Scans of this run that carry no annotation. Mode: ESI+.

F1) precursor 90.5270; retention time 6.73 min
  (79.019,82)
  (88.023,100)
  (88.439,38)

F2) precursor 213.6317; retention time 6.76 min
  (83.087,19)
  (105.024,31)
  (121.100,29)
  (131.000,8)
  (135.121,23)
  (149.012,34)
  (149.132,35)
  (166.988,23)
  (167.024,21)
  (168.090,24)
  (169.154,17)
  (173.100,23)
  (184.110,15)
  (188.979,26)
  (193.115,100)
  (201.878,9)
  (202.131,28)
  (211.956,21)

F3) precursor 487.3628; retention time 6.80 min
  (161.094,6)
  (195.094,3)
  (213.075,6)
  (232.852,4)
  (240.112,7)
  (251.081,3)
  (255.228,5)
  (271.125,6)
  (282.904,4)
  (302.858,3)
  (313.694,5)
  (314.842,3)
  (336.850,6)
  (350.870,4)
  (374.852,2)
  (383.817,4)
  (399.144,5)
  (408.839,7)
  (409.230,3)
  (418.484,2)
  (418.872,6)
  (418.996,4)
  (422.813,4)
  (424.332,4)
  (427.862,4)
  (430.970,4)
  (444.188,3)
  (451.830,6)
  (458.852,5)
  (467.358,3)
  (484.338,5)
  (485.320,5)
  (485.346,4)
  (487.360,100)

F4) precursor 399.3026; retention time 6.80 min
  (175.026,10)
  (187.059,8)
  (199.069,10)
  (233.069,7)
  (242.940,8)
  (259.006,6)
  (262.914,12)
  (264.878,7)
  (271.238,11)
  (281.931,11)
  (285.902,5)
  (292.911,15)
  (301.093,5)
  (301.960,13)
  (306.825,10)
  (309.284,11)
  (311.293,48)
  (312.297,11)
  (317.342,9)
  (339.263,100)
  (340.271,43)
  (348.867,7)
  (354.369,11)
  (366.225,14)
  (372.895,7)
  (397.222,6)
  (397.294,11)
  (397.370,8)
  (399.305,61)

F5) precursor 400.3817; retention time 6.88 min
  (108.073,6)
  (259.129,5)
  (311.260,8)
  (311.293,100)
  (312.298,33)
  (348.218,5)
  (383.241,5)
  (398.362,12)
  (400.376,97)

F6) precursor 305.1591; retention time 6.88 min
  (233.874,6)
  (233.892,5)
  (260.154,9)
  (265.150,4)
  (269.058,5)
  (271.925,6)
  (276.129,1)
  (280.092,6)
  (284.186,8)
  (285.175,3)
  (286.176,5)
  (287.211,6)
  (303.119,2)
  (303.182,22)
  (303.233,4)
  (305.159,100)

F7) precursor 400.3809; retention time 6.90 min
  (174.064,4)
  (193.946,5)
  (217.105,7)
  (279.884,7)
  (304.158,4)
  (311.295,100)
  (312.299,15)
  (318.869,5)
  (354.231,5)
  (354.863,5)
  (361.214,4)
  (368.271,4)
  (398.238,6)
  (398.356,8)

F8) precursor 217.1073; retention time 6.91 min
  (95.084,17)
  (149.012,17)
  (167.004,14)
  (167.023,16)
  (197.987,14)
  (203.074,13)
  (206.125,16)
  (217.106,100)

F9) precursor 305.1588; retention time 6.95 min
  (161.073,4)
  (247.099,2)
  (267.167,6)
  (275.203,5)
  (278.242,3)
  (279.152,4)
  (285.171,9)
  (286.170,4)
  (287.164,2)
  (303.143,3)
  (303.185,35)
  (303.231,4)
  (303.261,2)
  (305.158,100)

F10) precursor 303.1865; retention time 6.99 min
  (189.168,5)
  (247.226,4)
  (257.111,5)
  (267.168,25)
  (270.128,4)
  (285.177,40)
  (286.174,14)
  (301.170,2)
  (303.185,100)

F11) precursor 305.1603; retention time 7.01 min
  (211.168,5)
  (230.925,7)
  (233.894,14)
  (240.072,5)
  (267.160,2)
  (267.914,12)
  (283.160,11)
  (289.276,6)
  (303.172,8)
  (305.157,100)

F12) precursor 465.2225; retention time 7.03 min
  (99.984,6)
  (124.994,11)
  (153.092,8)
  (223.140,7)
  (243.166,6)
  (248.110,6)
  (251.167,7)
  (253.178,6)
  (270.178,8)
  (271.195,19)
  (281.892,10)
  (285.177,5)
  (287.143,8)
  (289.203,21)
  (294.827,9)
  (307.217,6)
  (315.221,9)
  (315.257,6)
  (316.231,15)
  (331.206,7)
  (332.877,10)
  (333.210,7)
  (333.238,12)
  (351.123,9)
  (359.251,27)
  (370.371,5)
  (377.253,13)
  (383.315,6)
  (385.264,12)
  (393.842,7)
  (403.270,42)
  (404.273,9)
  (429.844,9)
  (446.846,16)
  (447.873,5)
  (465.220,100)

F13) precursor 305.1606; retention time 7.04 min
  (205.052,6)
  (232.961,6)
  (261.223,6)
  (271.034,9)
  (285.077,5)
  (303.287,2)
  (305.157,100)

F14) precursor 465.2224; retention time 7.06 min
  (96.077,10)
  (123.122,15)
  (184.099,24)
  (207.078,13)
  (253.149,11)
  (266.996,11)
  (271.202,20)
  (287.195,19)
  (290.890,13)
  (291.906,14)
  (293.821,14)
  (297.209,31)
  (317.207,14)
  (318.188,14)
  (321.120,8)
  (335.362,15)
  (341.237,17)
  (359.254,10)
  (359.865,22)
  (375.819,11)
  (380.388,18)
  (380.832,16)
  (385.286,15)
  (386.221,15)
  (395.820,14)
  (396.201,17)
  (403.277,60)
  (404.290,19)
  (411.838,8)
  (428.826,9)
  (429.844,12)
  (430.855,9)
  (445.390,9)
  (446.879,15)
  (449.847,9)
  (465.223,100)

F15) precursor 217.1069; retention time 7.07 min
  (95.085,100)
  (135.056,87)
  (149.009,99)

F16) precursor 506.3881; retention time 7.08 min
  (110.096,2)
  (124.072,3)
  (124.116,3)
  (133.087,3)
  (145.021,2)
  (166.123,5)
  (168.134,3)
  (173.124,3)
  (184.130,8)
  (186.152,7)
  (194.149,3)
  (198.990,3)
  (230.115,2)
  (245.228,2)
  (258.170,31)
  (258.232,3)
  (260.176,3)
  (260.241,2)
  (263.882,3)
  (271.195,8)
  (289.206,3)
  (307.219,2)
  (314.196,3)
  (315.219,5)
  (334.271,7)
  (335.280,4)
  (345.816,2)
  (359.248,5)
  (381.204,4)
  (429.280,6)
  (447.292,3)
  (448.734,3)
  (503.795,5)
  (504.325,31)
  (504.831,21)
  (506.382,100)

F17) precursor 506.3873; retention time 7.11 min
  (79.055,2)
  (91.057,3)
  (95.053,2)
  (97.105,3)
  (105.066,4)
  (109.102,4)
  (110.064,2)
  (166.126,5)
  (184.132,6)
  (240.160,7)
  (250.913,3)
  (253.187,4)
  (255.230,3)
  (258.172,32)
  (259.167,2)
  (260.235,3)
  (269.254,3)
  (271.192,10)
  (291.968,3)
  (302.070,3)
  (317.177,4)
  (334.278,6)
  (344.392,3)
  (355.170,2)
  (359.241,3)
  (403.271,4)
  (417.868,3)
  (422.685,3)
  (438.379,4)
  (447.298,7)
  (453.082,2)
  (467.135,5)
  (498.989,3)
  (504.326,51)
  (504.831,26)
  (506.384,100)

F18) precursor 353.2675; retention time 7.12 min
  (90.054,7)
  (149.061,15)
  (175.994,12)
  (176.021,18)
  (181.085,11)
  (209.053,11)
  (217.037,13)
  (231.099,13)
  (238.046,12)
  (251.129,9)
  (259.124,12)
  (265.173,15)
  (266.857,15)
  (273.123,9)
  (277.202,11)
  (278.911,9)
  (287.115,14)
  (291.086,15)
  (310.248,12)
  (311.197,100)
  (312.235,16)
  (329.022,14)
  (329.163,32)
  (329.199,44)
  (331.160,10)
  (331.227,11)
  (347.202,8)
  (351.257,15)
  (353.271,92)

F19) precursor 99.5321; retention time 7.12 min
  (75.933,31)
  (79.018,100)
  (88.023,86)
  (89.007,4)
  (96.942,38)
  (97.030,64)

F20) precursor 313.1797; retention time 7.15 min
  (85.101,3)
  (193.126,3)
  (214.148,2)
  (227.056,5)
  (235.023,5)
  (238.935,3)
  (261.098,3)
  (271.036,2)
  (288.174,2)
  (293.185,4)
  (294.184,1)
  (294.915,3)
  (311.192,26)
  (313.177,100)

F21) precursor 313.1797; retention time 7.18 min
  (97.066,6)
  (177.105,9)
  (199.056,7)
  (217.079,9)
  (219.219,8)
  (237.221,5)
  (240.925,10)
  (255.140,11)
  (259.117,8)
  (259.168,10)
  (263.166,8)
  (267.768,4)
  (281.149,10)
  (290.902,6)
  (293.180,22)
  (293.740,4)
  (303.189,5)
  (310.181,6)
  (311.187,100)
  (313.177,56)

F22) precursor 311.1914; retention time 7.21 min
  (171.137,8)
  (173.129,7)
  (195.125,9)
  (196.915,15)
  (209.085,7)
  (231.092,10)
  (241.115,10)
  (263.163,7)
  (271.082,10)
  (275.279,11)
  (278.937,17)
  (281.185,9)
  (287.155,14)
  (293.178,31)
  (309.133,11)
  (309.177,8)
  (311.187,100)

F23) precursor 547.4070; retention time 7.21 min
  (311.188,4)
  (545.402,100)
  (547.406,12)

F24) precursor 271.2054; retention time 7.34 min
  (157.121,8)
  (254.250,8)
  (261.939,7)
  (271.206,100)

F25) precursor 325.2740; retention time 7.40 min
  (81.069,7)
  (97.099,5)
  (121.102,7)
  (134.011,6)
  (219.209,4)
  (237.218,8)
  (242.288,6)
  (255.232,4)
  (266.086,5)
  (307.194,1)
  (308.199,3)
  (308.899,4)
  (321.052,4)
  (325.273,100)

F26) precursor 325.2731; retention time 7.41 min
  (125.100,7)
  (219.208,7)
  (236.926,8)
  (237.156,7)
  (237.222,17)
  (246.851,1)
  (273.146,5)
  (277.092,3)
  (279.237,7)
  (290.897,4)
  (303.266,2)
  (308.206,6)
  (325.272,100)

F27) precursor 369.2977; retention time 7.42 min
  (150.137,15)
  (154.934,9)
  (171.931,18)
  (179.106,13)
  (225.095,15)
  (262.199,14)
  (262.912,13)
  (271.932,6)
  (277.090,13)
  (314.882,16)
  (324.325,18)
  (325.209,21)
  (325.239,14)
  (329.866,12)
  (335.217,15)
  (346.229,13)
  (349.231,14)
  (361.236,10)
  (367.195,18)
  (367.287,100)

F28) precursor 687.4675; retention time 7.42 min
  (133.085,4)
  (199.068,5)
  (221.139,4)
  (225.124,2)
  (261.101,4)
  (265.137,3)
  (297.273,3)
  (309.299,2)
  (311.295,5)
  (418.252,2)
  (449.330,1)
  (465.118,3)
  (488.822,5)
  (497.923,4)
  (519.326,3)
  (533.747,1)
  (539.792,4)
  (548.342,3)
  (548.954,2)
  (581.035,5)
  (610.738,5)
  (636.789,3)
  (646.865,2)
  (654.681,2)
  (672.691,3)
  (675.959,2)
  (684.934,2)
  (685.375,4)
  (685.454,3)
  (687.464,100)

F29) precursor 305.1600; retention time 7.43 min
  (191.056,5)
  (217.072,3)
  (231.036,3)
  (248.935,6)
  (299.153,2)
  (303.143,7)
  (303.221,2)
  (305.157,100)

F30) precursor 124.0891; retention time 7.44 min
  (105.004,14)
  (124.088,100)

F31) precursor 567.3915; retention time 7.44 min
  (109.109,10)
  (176.081,8)
  (189.043,7)
  (250.992,8)
  (251.068,7)
  (253.141,9)
  (278.924,9)
  (287.034,5)
  (287.146,7)
  (294.866,8)
  (307.191,9)
  (308.224,9)
  (309.275,7)
  (329.878,9)
  (336.827,7)
  (419.140,5)
  (428.212,6)
  (433.773,6)
  (468.824,10)
  (475.193,6)
  (482.309,9)
  (484.797,6)
  (505.966,8)
  (511.208,8)
  (513.085,7)
  (513.235,12)
  (518.289,10)
  (522.279,12)
  (525.268,6)
  (531.265,13)
  (539.306,6)
  (549.275,7)
  (551.762,7)
  (551.809,6)
  (561.934,6)
  (567.388,100)

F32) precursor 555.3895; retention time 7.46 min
  (209.078,5)
  (209.113,3)
  (221.137,6)
  (247.238,4)
  (267.220,4)
  (298.296,4)
  (303.120,4)
  (309.268,4)
  (312.295,6)
  (312.875,5)
  (352.682,5)
  (400.799,3)
  (410.771,6)
  (411.216,4)
  (427.818,5)
  (428.231,6)
  (445.264,5)
  (460.815,3)
  (467.358,5)
  (472.820,5)
  (476.806,3)
  (487.009,7)
  (491.380,5)
  (501.340,4)
  (511.784,4)
  (535.284,3)
  (536.001,4)
  (537.421,5)
  (538.436,5)
  (552.342,4)
  (552.843,4)
  (553.351,5)
  (555.386,100)

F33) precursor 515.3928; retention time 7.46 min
  (158.093,9)
  (202.037,4)
  (233.071,4)
  (239.098,6)
  (245.901,11)
  (249.113,1)
  (252.909,7)
  (263.152,2)
  (303.087,2)
  (339.961,6)
  (371.243,4)
  (437.311,4)
  (444.802,4)
  (452.810,4)
  (453.231,9)
  (454.829,5)
  (458.327,5)
  (468.815,4)
  (476.305,3)
  (477.328,10)
  (499.792,5)
  (508.389,2)
  (510.037,8)
  (512.374,7)
  (512.419,7)
  (512.900,2)
  (513.235,5)
  (513.351,15)
  (515.393,100)

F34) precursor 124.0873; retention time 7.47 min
  (123.092,30)
  (124.088,100)

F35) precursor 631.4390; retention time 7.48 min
  (196.085,2)
  (285.274,1)
  (311.300,5)
  (312.290,1)
  (312.881,1)
  (317.213,1)
  (339.329,2)
  (358.280,2)
  (360.881,2)
  (361.870,2)
  (383.830,2)
  (389.266,1)
  (406.840,1)
  (418.865,2)
  (422.365,2)
  (438.783,1)
  (451.724,3)
  (498.800,1)
  (506.769,1)
  (522.682,1)
  (526.721,1)
  (595.257,1)
  (597.781,1)
  (598.377,2)
  (600.524,3)
  (603.363,1)
  (605.100,1)
  (606.864,2)
  (615.285,2)
  (626.075,1)
  (628.734,2)
  (629.423,8)
  (629.495,1)
  (631.439,100)

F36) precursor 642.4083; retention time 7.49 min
  (131.112,10)
  (155.086,17)
  (251.081,10)
  (259.081,9)
  (283.182,16)
  (297.269,9)
  (311.292,25)
  (321.128,10)
  (344.299,8)
  (351.363,9)
  (361.243,10)
  (364.209,12)
  (383.821,12)
  (390.876,15)
  (405.791,10)
  (409.228,8)
  (434.308,18)
  (458.817,9)
  (472.352,10)
  (521.296,9)
  (547.837,13)
  (551.303,20)
  (595.402,11)
  (598.412,8)
  (603.458,9)
  (604.419,11)
  (621.396,14)
  (622.388,10)
  (623.071,8)
  (626.751,15)
  (639.926,21)
  (640.397,18)
  (642.403,100)

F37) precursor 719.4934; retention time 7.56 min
  (163.074,6)
  (167.031,9)
  (231.127,10)
  (266.261,11)
  (276.926,5)
  (337.114,6)
  (351.137,11)
  (365.145,10)
  (393.780,5)
  (405.308,9)
  (435.221,5)
  (461.089,7)
  (486.354,10)
  (498.765,10)
  (520.761,11)
  (526.985,6)
  (540.748,4)
  (541.446,9)
  (568.001,8)
  (595.376,6)
  (600.519,10)
  (610.775,9)
  (638.321,6)
  (681.765,4)
  (682.714,11)
  (692.999,13)
  (694.448,9)
  (705.677,9)
  (707.014,8)
  (715.493,8)
  (716.453,16)
  (716.922,10)
  (717.017,6)
  (717.419,11)
  (717.448,8)
  (719.497,100)

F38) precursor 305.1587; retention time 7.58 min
  (85.099,7)
  (105.001,8)
  (149.130,5)
  (178.131,6)
  (280.911,4)
  (285.280,4)
  (303.169,4)
  (305.159,100)

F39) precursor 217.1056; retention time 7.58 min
  (109.096,2)
  (175.064,14)
  (177.117,11)
  (199.111,5)
  (201.957,5)
  (217.106,100)

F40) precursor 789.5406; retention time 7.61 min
  (130.086,2)
  (178.114,2)
  (184.070,2)
  (296.348,1)
  (308.225,1)
  (309.280,2)
  (311.290,2)
  (313.196,1)
  (337.098,2)
  (358.066,2)
  (375.192,2)
  (384.766,2)
  (391.037,2)
  (516.806,3)
  (530.764,2)
  (579.286,2)
  (593.302,1)
  (644.759,1)
  (671.540,1)
  (689.684,1)
  (690.551,1)
  (718.674,1)
  (729.039,1)
  (739.039,2)
  (754.650,1)
  (757.542,3)
  (787.551,1)
  (787.697,2)
  (789.535,100)

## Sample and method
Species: Homo sapiens
Acquired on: maXis
Sample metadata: material: facial skin swab; method: C18 reverse phase, ESI positive, maXis; extract: ethanol-water 1:1; clinical group: healthy
Project: Shiseido skin samples
Keywords: skin, beauty products
MassIVE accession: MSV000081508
